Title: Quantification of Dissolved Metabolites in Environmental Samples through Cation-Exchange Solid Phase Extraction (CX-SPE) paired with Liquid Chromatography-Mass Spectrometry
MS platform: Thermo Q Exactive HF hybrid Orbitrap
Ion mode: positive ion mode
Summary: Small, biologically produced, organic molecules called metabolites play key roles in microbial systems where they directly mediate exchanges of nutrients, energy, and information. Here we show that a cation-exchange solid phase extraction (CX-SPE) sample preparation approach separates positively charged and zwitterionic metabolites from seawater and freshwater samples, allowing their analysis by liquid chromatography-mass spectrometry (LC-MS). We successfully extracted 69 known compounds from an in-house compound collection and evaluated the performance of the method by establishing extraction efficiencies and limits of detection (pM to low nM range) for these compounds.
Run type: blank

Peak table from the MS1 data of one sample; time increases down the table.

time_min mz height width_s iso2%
12.74 242.223 1.8e4 71 -
12.76 294.969 5.2e4 15 -
12.76 238.977 5.2e4 14 -
12.78 334.962 2.6e4 13 -
12.78 133.064 1.9e4 78 -
12.78 352.928 1.5e4 9 -
12.87 105.045 5.9e4 5 -
12.89 353.207 1.4e4 22 -
12.91 384.221 1.5e4 77 -
12.94 102.067 6.1e4 4 -
12.94 130.098 3.7e4 7 -
12.94 114.103 3.4e4 8 -
12.94 103.051 2.1e4 10 -
12.94 85.051 1.9e4 37 -
12.94 137.082 1.8e4 34 -
12.94 139.098 1.8e4 29 -
12.94 152.118 1.7e4 18 -
12.94 115.051 1.5e4 66 -
12.96 112.062 8.8e4 14 -
12.96 96.056 6.5e4 16 -
12.96 84.081 1.8e4 32 -
12.96 336.862 1.6e4 60 -
12.97 105.045 5.1e4 5 -
12.97 70.041 2.1e4 18 -
12.97 97.051 1.9e4 19 -
12.97 222.950 1.6e4 59 -
12.99 120.056 4.4e4 15 -
12.99 134.097 1.5e4 31 -
12.99 158.097 1.5e4 47 -
13.00 140.143 1.5e4 20 -
13.00 164.107 1.5e4 29 -
13.02 304.176 1.6e4 66 -
13.02 678.996 1.5e4 121 -
13.02 108.081 1.5e4 119 -
13.02 98.097 1.5e4 23 -
13.04 322.867 2.2e4 58 -
13.04 108.045 2.0e4 27 -
13.04 397.974 1.5e4 19 -
13.05 362.023 5.2e4 82 -
13.05 115.123 3.0e4 92 -
13.05 214.984 2.6e4 160 -
13.05 340.042 1.7e4 88 -
13.05 186.953 1.6e4 141 -
13.05 397.398 1.5e4 12 -
13.07 230.916 4.5e4 61 -
13.07 202.934 3.2e4 83 -
13.07 338.870 1.4e4 12 -
13.08 105.045 6.0e4 8 -
13.08 129.957 3.1e4 83 -
13.10 374.029 1.6e4 49 -
13.10 149.060 1.5e4 263 -
13.10 160.023 1.4e4 36 -
13.10 164.136 1.4e4 18 -
13.10 140.107 1.4e4 29 -
13.12 276.895 1.8e4 85 -
13.15 232.912 1.9e4 54 -
13.15 102.034 1.5e4 78 -
13.20 105.045 6.0e4 6 -
13.23 189.114 1.6e4 22 -
13.23 401.888 1.5e4 10 -
13.25 178.993 3.2e4 31 -
13.26 105.045 6.1e4 6 -
13.28 208.934 3.0e4 68 -
13.28 200.975 2.0e4 31 -
13.28 317.997 1.7e4 84 -
13.33 62.049 1.5e4 43 -
13.36 105.045 6.5e4 6 -
13.38 292.876 5.3e4 83 -
13.38 378.863 1.8e4 75 -
13.40 203.956 1.6e4 84 -
13.40 376.008 1.6e4 17 -
13.41 290.884 2.8e4 82 -
13.41 402.016 2.7e4 82 -
13.41 416.373 1.7e4 98 -
13.41 230.248 1.4e4 11 -
13.43 268.893 2.2e4 90 -
13.43 141.102 1.8e4 36 -
13.46 105.045 5.7e4 12 -
13.46 262.900 1.6e4 85 -
13.46 210.930 1.4e4 47 -
13.48 322.910 2.8e4 116 -
13.48 467.988 1.5e4 49 -
13.49 226.905 3.1e4 85 -
13.49 452.322 1.6e4 33 -
13.49 239.149 1.4e4 31 -
13.51 419.982 1.4e4 46 -
13.56 146.118 1.4e4 36 -
13.59 398.841 1.7e4 60 -
13.59 160.901 1.5e4 81 -
13.63 150.113 1.4e4 19 -
13.67 184.920 2.7e4 88 -
13.67 141.066 1.7e4 10 -
13.67 334.944 1.5e4 86 -
13.69 113.108 8.9e4 4 -
13.69 102.067 5.3e4 6 -
13.69 156.991 5.3e4 160 -
13.69 99.092 4.0e4 5 -
13.69 114.103 3.8e4 6 -
13.69 130.098 3.3e4 5 -
13.69 154.097 3.0e4 7 -
